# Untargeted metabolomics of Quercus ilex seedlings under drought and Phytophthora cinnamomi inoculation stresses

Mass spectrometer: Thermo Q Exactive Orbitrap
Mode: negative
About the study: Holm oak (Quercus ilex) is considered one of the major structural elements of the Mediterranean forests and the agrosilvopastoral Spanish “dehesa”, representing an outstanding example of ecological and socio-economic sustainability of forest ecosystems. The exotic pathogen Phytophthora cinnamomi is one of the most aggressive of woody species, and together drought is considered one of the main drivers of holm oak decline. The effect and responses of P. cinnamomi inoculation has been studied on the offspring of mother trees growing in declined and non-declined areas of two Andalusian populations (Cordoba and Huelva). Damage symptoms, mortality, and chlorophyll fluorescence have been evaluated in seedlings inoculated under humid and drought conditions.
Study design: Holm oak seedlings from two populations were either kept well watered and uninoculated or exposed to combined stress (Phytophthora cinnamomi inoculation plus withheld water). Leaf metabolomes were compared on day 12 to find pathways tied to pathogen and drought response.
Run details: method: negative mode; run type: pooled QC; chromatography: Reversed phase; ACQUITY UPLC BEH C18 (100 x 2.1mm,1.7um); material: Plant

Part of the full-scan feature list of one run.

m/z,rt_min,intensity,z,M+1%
175.061,0.64,3.5e6,-,-
201.001,0.64,1.5e6,-,-
231.931,0.64,1.3e6,-,-
283.902,0.64,8.5e5,-,-
350.949,0.64,7.7e5,-,-
112.981,0.64,2.4e6,-,-
131.035,0.64,2.3e6,-,-
281.088,0.65,4.7e6,1,14
605.193,0.65,2.6e6,1,27
631.057,0.66,8.8e5,1,35
343.124,0.67,5.5e6,1,13
297.119,0.67,3.0e6,1,13
395.096,0.67,1.9e6,1,13
112.419,0.67,1.0e6,-,-
113.556,0.67,1.0e6,-,-
143.035,0.67,3.2e6,-,-
159.030,0.67,3.0e6,-,-
337.077,0.67,2.6e6,1,14
304.078,0.68,2.0e6,1,14
210.962,0.69,3.9e6,-,-
181.017,0.69,1.1e6,-,-
188.056,0.69,1.1e6,-,-
112.419,0.69,8.9e5,-,-
248.960,0.69,7.7e5,-,-
78.959,0.70,5.4e6,-,-
313.114,0.70,2.7e6,1,14
167.021,0.70,7.9e5,-,-
212.911,0.70,7.6e5,-,-
112.990,0.70,3.6e6,-,-
261.038,0.70,1.3e6,-,-
355.030,0.71,2.5e6,1,17
143.035,0.72,2.9e6,-,-
389.036,0.72,9.8e5,-,-
78.959,0.72,4.8e6,-,-
78.959,0.74,4.9e6,-,-
283.103,0.74,1.2e6,-,-
203.020,0.74,6.1e6,1,9
100.933,0.75,2.6e6,-,-
191.027,0.76,1.3e6,-,-
325.114,0.76,8.1e5,-,-
113.989,0.77,7.3e6,-,-
289.936,0.77,4.5e6,-,-
172.061,0.77,3.4e6,-,-
87.009,0.77,2.8e6,-,-
259.007,0.77,1.2e6,-,-
310.978,0.78,2.8e6,1,7
341.908,0.78,1.7e6,-,-
191.012,0.78,1.6e6,-,-
405.028,0.78,1.1e6,-,-
290.946,0.78,1.1e6,-,-
184.955,0.78,7.9e5,-,-
435.958,0.78,7.8e5,-,-
191.011,0.78,1.9e6,-,-
144.923,0.78,1.2e6,-,-
168.066,0.79,1.7e6,1,10
349.054,0.80,1.9e6,1,13
78.959,0.81,5.1e6,-,-
100.933,0.81,2.7e6,-,-
275.038,0.81,2.2e6,1,10
290.088,0.81,1.3e6,-,-
259.022,0.81,1.2e6,-,-
319.066,0.81,8.6e5,-,-
204.088,0.81,8.2e5,-,-
133.050,0.82,3.1e6,1,6
126.936,0.83,2.9e6,-,-
196.022,0.83,2.5e6,1,8
160.061,0.83,2.1e6,1,9
247.994,0.83,2.0e6,1,6
113.989,0.83,6.5e6,-,-
226.012,0.83,5.9e6,1,5
227.960,0.84,9.5e5,-,-
82.946,0.84,1.4e6,-,-
457.051,0.84,7.8e5,2,41
126.936,0.85,6.4e6,-,-
616.052,0.85,1.9e6,2,60
236.978,0.86,2.4e6,-,-
243.062,0.86,2.3e6,1,11
113.989,0.87,6.5e6,-,-
112.982,0.87,2.1e6,-,-
289.067,0.87,1.4e6,1,13
84.943,0.87,1.0e6,-,-
341.039,0.87,9.8e5,-,-
128.933,0.87,4.2e6,-,-
173.082,0.88,1.6e6,1,10
78.959,0.90,4.6e6,-,-
112.982,0.90,2.1e6,-,-
130.051,0.90,1.4e6,-,-
187.025,0.91,4.1e6,-,-
180.066,0.91,2.6e6,-,-
581.037,0.91,1.4e6,2,53
543.040,0.91,9.4e5,2,59
205.035,0.91,2.3e6,1,9
248.054,0.91,7.9e5,-,-
185.006,0.93,1.3e6,-,-
253.093,0.94,6.6e6,-,-
633.073,0.94,1.5e6,1,32
214.996,0.94,2.0e6,1,6
175.025,0.94,1.4e6,-,-
73.029,0.94,1.1e6,-,-
327.036,0.95,1.0e6,1,17
142.051,0.95,1.5e6,-,-
429.044,0.95,9.0e5,1,20
331.067,0.96,4.9e6,1,18
563.161,0.96,1.0e6,1,30
609.125,0.98,7.7e5,1,38
694.062,0.99,1.6e6,2,57
161.045,1.01,5.1e6,-,-
78.959,1.01,4.5e6,-,-
125.024,1.01,4.6e6,-,-
185.009,1.01,1.1e6,-,-
549.023,1.03,1.3e6,2,54
599.019,1.03,8.5e5,-,-
645.188,1.03,2.1e6,1,35
561.022,1.03,1.4e6,2,62
466.028,1.05,4.8e6,1,16
746.044,1.07,1.0e6,1,41
78.959,1.08,3.9e6,-,-
735.053,1.09,5.5e6,2,67
125.024,1.09,4.3e6,-,-
329.088,1.09,2.5e6,1,16
697.056,1.09,2.0e6,2,67
664.070,1.09,1.5e6,2,87
685.057,1.09,1.0e6,2,82
76.232,1.09,7.8e5,-,-
113.989,1.09,6.2e6,-,-
133.014,1.09,2.6e6,-,-
746.546,1.09,8.3e5,2,51
359.062,1.10,8.4e5,-,-
200.056,1.12,4.9e6,1,9
125.024,1.12,4.9e6,-,-
266.991,1.12,4.7e6,1,10
166.998,1.12,2.4e6,1,8
339.035,1.12,2.0e6,1,17
637.057,1.12,1.0e6,2,64
237.001,1.12,8.0e5,-,-
298.033,1.12,7.8e5,-,-
647.204,1.12,8.2e6,1,30
123.009,1.12,2.0e6,1,9
745.180,1.12,1.4e6,1,31
773.091,1.12,1.0e6,2,89
288.973,1.12,9.0e5,-,-
112.982,1.13,1.9e6,-,-
393.080,1.13,7.8e5,1,18
295.103,1.14,4.5e6,1,13
783.068,1.15,5.9e6,1,38
391.030,1.15,4.2e6,2,40
282.084,1.15,9.7e5,-,-
133.050,1.16,9.0e6,1,6
231.027,1.16,9.2e5,-,-
113.989,1.17,6.9e6,-,-
165.056,1.17,8.7e5,-,-
78.959,1.20,5.0e6,-,-
133.014,1.20,2.1e6,-,-
182.046,1.21,2.4e6,1,8
609.125,1.21,1.3e6,1,29
147.066,1.22,2.3e6,1,7
112.982,1.22,2.2e6,-,-
457.060,1.26,1.8e6,1,18
341.051,1.26,1.4e6,-,-
442.992,1.26,8.6e5,1,24
441.044,1.26,7.4e6,1,14
100.933,1.26,2.3e6,-,-
881.193,1.26,9.9e5,1,53
463.026,1.26,9.4e5,1,13
365.048,1.26,7.9e5,1,17
186.077,1.28,2.1e6,-,-
100.933,1.29,1.9e6,-,-
96.960,1.30,3.3e6,-,-
78.959,1.31,4.9e6,-,-
421.135,1.31,1.7e6,-,-
201.040,1.31,3.7e6,1,9
100.933,1.31,2.1e6,-,-
515.016,1.32,2.0e6,2,46
526.007,1.33,1.3e6,2,45
933.064,1.33,2.8e6,1,49
465.020,1.33,1.1e6,2,43
78.959,1.34,5.1e6,-,-
477.019,1.34,1.8e6,2,51
538.489,1.34,9.5e5,2,48
100.933,1.35,2.2e6,-,-
633.073,1.35,9.2e5,1,35
133.014,1.38,1.7e6,-,-
645.188,1.38,9.9e5,1,33
593.130,1.39,3.5e6,1,36
78.959,1.40,5.6e6,-,-
691.106,1.40,9.0e5,-,-
265.093,1.42,2.5e6,1,12
347.098,1.44,1.2e6,1,18
91.004,1.44,8.4e6,-,-
164.957,1.45,8.1e6,-,-
78.959,1.45,5.9e6,-,-
142.975,1.45,2.4e6,-,-
100.933,1.45,2.3e6,-,-
297.119,1.45,8.3e5,-,-
75.009,1.47,8.8e5,-,-
133.014,1.47,1.6e6,-,-
78.959,1.48,5.9e6,-,-
87.009,1.48,8.8e5,-,-
100.933,1.49,2.2e6,-,-
205.035,1.49,9.1e5,-,-
101.024,1.52,1.0e6,-,-
87.009,1.52,8.9e5,-,-
133.014,1.53,1.5e6,-,-
147.066,1.53,1.3e6,-,-
536.571,1.53,1.1e6,-,-
78.959,1.53,5.8e6,-,-
391.030,1.55,2.4e6,2,40
536.070,1.55,2.0e6,1,22
783.068,1.56,4.0e6,1,41
881.045,1.56,9.2e5,-,-
78.959,1.57,5.5e6,-,-
100.933,1.57,2.1e6,-,-
101.024,1.60,1.0e6,-,-
78.959,1.62,6.0e6,-,-
142.975,1.62,2.4e6,-,-
91.004,1.63,8.9e6,-,-
204.902,1.65,1.5e6,-,-
133.014,1.65,1.4e6,-,-
176.936,1.65,4.4e6,-,-
125.024,1.65,2.1e6,-,-
198.918,1.65,8.4e5,-,-
78.959,1.67,5.8e6,-,-
216.928,1.67,5.1e6,-,-
164.957,1.68,8.5e6,-,-
78.959,1.70,5.7e6,-,-
117.929,1.70,1.7e6,-,-
101.024,1.70,9.0e5,-,-
278.028,1.70,7.7e5,-,-
78.959,1.73,6.1e6,-,-
117.929,1.73,1.6e6,-,-
314.905,1.74,1.5e6,-,-
118.904,1.74,8.6e5,-,-
75.009,1.74,8.0e5,-,-
100.933,1.77,2.3e6,-,-
247.858,1.77,9.4e5,-,-
78.959,1.78,5.8e6,-,-
101.024,1.78,9.4e5,-,-
98.974,1.78,7.7e5,-,-
167.035,1.78,1.5e6,-,-
241.892,1.79,5.1e6,1,3
134.895,1.79,1.2e6,-,-
198.936,1.79,3.3e6,-,-
291.874,1.79,1.0e6,-,-
78.959,1.81,5.8e6,-,-
117.929,1.81,1.8e6,-,-
145.931,1.81,1.3e6,-,-
292.923,1.81,8.3e5,-,-
865.198,1.81,8.3e5,-,-
96.960,1.81,3.4e6,-,-
117.929,1.84,1.5e6,-,-
142.975,1.85,2.4e6,-,-
112.419,1.85,7.8e5,-,-
78.959,1.86,5.5e6,-,-
87.009,1.87,7.7e5,-,-
78.959,1.88,5.7e6,-,-
117.929,1.88,1.8e6,-,-
101.024,1.88,9.0e5,-,-
142.975,1.89,2.3e6,-,-
101.024,1.90,9.6e5,-,-
114.934,1.90,8.2e5,-,-
75.009,1.90,8.0e5,-,-
147.066,1.93,7.9e5,-,-
142.975,1.94,2.1e6,-,-
117.929,1.94,1.7e6,-,-
78.959,1.95,5.7e6,-,-
101.024,1.95,8.9e5,-,-
100.933,1.96,2.3e6,-,-
78.959,1.97,5.4e6,-,-
142.975,1.98,2.0e6,-,-
117.929,1.98,1.7e6,-,-
145.931,1.99,1.3e6,-,-
101.024,1.99,9.7e5,-,-
75.009,2.00,7.7e5,-,-
112.982,2.05,2.3e6,1,3
117.929,2.05,1.7e6,-,-
100.933,2.06,2.2e6,-,-
142.975,2.06,2.1e6,-,-
125.024,2.06,2.1e6,-,-
75.009,2.06,8.1e5,-,-
78.959,2.07,5.3e6,-,-
100.933,2.09,1.9e6,-,-
78.959,2.11,5.2e6,-,-
100.933,2.12,2.1e6,-,-
78.959,2.14,5.2e6,-,-
117.056,2.14,3.0e6,-,-
117.929,2.18,1.7e6,-,-
142.975,2.19,2.2e6,-,-
343.067,2.20,4.2e6,1,16
441.044,2.20,9.9e5,-,-
309.879,2.20,9.8e5,-,-
125.024,2.20,2.0e6,-,-
100.933,2.21,2.1e6,-,-
78.959,2.22,5.5e6,-,-
101.024,2.25,9.2e5,-,-
78.959,2.31,5.1e6,-,-
142.975,2.32,2.0e6,-,-
91.004,2.33,9.1e6,1,3
78.959,2.33,5.6e6,-,-
207.931,2.33,5.1e6,-,-
101.024,2.33,8.5e5,-,-
117.929,2.35,1.8e6,-,-
212.911,2.35,7.9e5,-,-
78.959,2.36,5.7e6,-,-
134.895,2.36,1.2e6,-,-
100.933,2.39,2.3e6,-,-
117.929,2.39,1.7e6,-,-
285.908,2.39,9.7e5,-,-
101.024,2.41,9.5e5,-,-
117.929,2.44,1.6e6,-,-
145.931,2.44,1.3e6,-,-
239.903,2.44,8.9e5,-,-
78.959,2.45,5.5e6,-,-
154.928,2.45,1.1e6,-,-
142.975,2.46,2.1e6,-,-
235.926,2.48,7.0e6,-,-
78.959,2.49,5.2e6,-,-
100.933,2.49,2.2e6,-,-
117.929,2.49,1.7e6,-,-
113.025,2.49,9.4e5,-,-
232.944,2.53,1.2e6,-,-
576.053,2.53,8.7e5,2,54
153.019,2.54,4.9e6,-,-
527.064,2.54,4.0e6,2,52
528.067,2.54,8.3e5,-,-
75.009,2.54,8.2e5,-,-
117.929,2.56,1.7e6,-,-
144.923,2.57,1.0e6,-,-
248.960,2.57,9.3e5,-,-
78.959,2.60,4.9e6,-,-
75.009,2.60,7.8e5,-,-
144.923,2.64,1.2e6,-,-
125.024,2.65,1.8e6,-,-
78.959,2.65,4.3e6,-,-
341.043,2.67,5.0e6,1,17
303.051,2.67,4.2e6,1,19
423.002,2.67,1.3e6,1,26
132.868,2.67,8.0e5,-,-
403.043,2.68,9.0e6,1,17
373.054,2.68,2.5e6,1,21
611.140,2.68,1.3e6,1,28
78.959,2.68,4.3e6,-,-
100.933,2.68,2.6e6,-,-
131.035,2.68,1.4e6,1,8
144.923,2.68,1.2e6,-,-
435.093,2.68,9.6e5,1,24
368.062,2.68,9.3e5,-,-
91.004,2.69,8.2e6,-,-
473.107,2.72,1.8e6,1,19
401.109,2.72,1.5e6,1,21
421.135,2.73,8.4e6,1,19
489.123,2.73,7.8e5,1,21
78.959,2.74,4.0e6,-,-
96.960,2.76,1.6e6,-,-
173.082,2.77,3.4e6,1,8
591.114,2.77,1.5e6,1,41
661.117,2.77,8.1e5,1,37
691.107,2.78,3.1e6,1,38
390.104,2.78,9.0e5,1,18
393.080,2.78,8.1e5,1,17
295.103,2.79,6.0e6,1,13
483.078,2.79,1.2e6,1,21
680.101,2.80,1.3e6,2,78
782.060,2.81,9.1e5,2,74
78.959,2.83,3.8e6,-,-
279.108,2.83,2.4e6,1,12
309.119,2.83,1.2e6,1,16
585.058,2.84,8.3e5,2,49
547.061,2.84,8.9e5,2,50
174.956,2.85,1.6e6,-,-
78.959,2.86,3.6e6,-,-
315.072,2.86,3.2e6,1,16
423.033,2.89,2.4e6,1,17
100.934,2.89,2.1e6,-,-
439.049,2.89,1.4e6,1,20
261.007,2.90,1.1e6,-,-
197.045,2.90,8.8e5,1,10
78.959,2.92,3.8e6,-,-
503.117,2.92,3.0e6,1,20
100.933,2.92,2.8e6,-,-
96.960,2.92,1.5e6,-,-
405.140,2.92,1.4e6,1,20
519.133,2.92,1.0e6,1,19
441.117,2.92,9.0e5,1,13
746.094,2.94,6.2e6,2,77
117.056,2.94,8.9e5,-,-
633.073,2.96,4.6e6,1,31
316.033,2.96,2.1e6,2,30
475.033,2.96,2.0e6,2,48
591.156,2.96,3.9e6,1,27
527.064,2.97,6.2e6,2,53
147.066,2.98,6.1e6,1,7
701.071,2.98,1.1e6,2,63
326.060,2.98,1.8e6,1,15
423.034,2.98,1.7e6,1,16
735.053,2.98,1.5e6,2,78
697.056,2.98,1.1e6,2,74
685.057,2.98,8.1e5,2,70
830.599,3.00,8.4e5,2,60
528.036,3.01,8.2e5,2,58
161.045,3.01,3.2e6,-,-
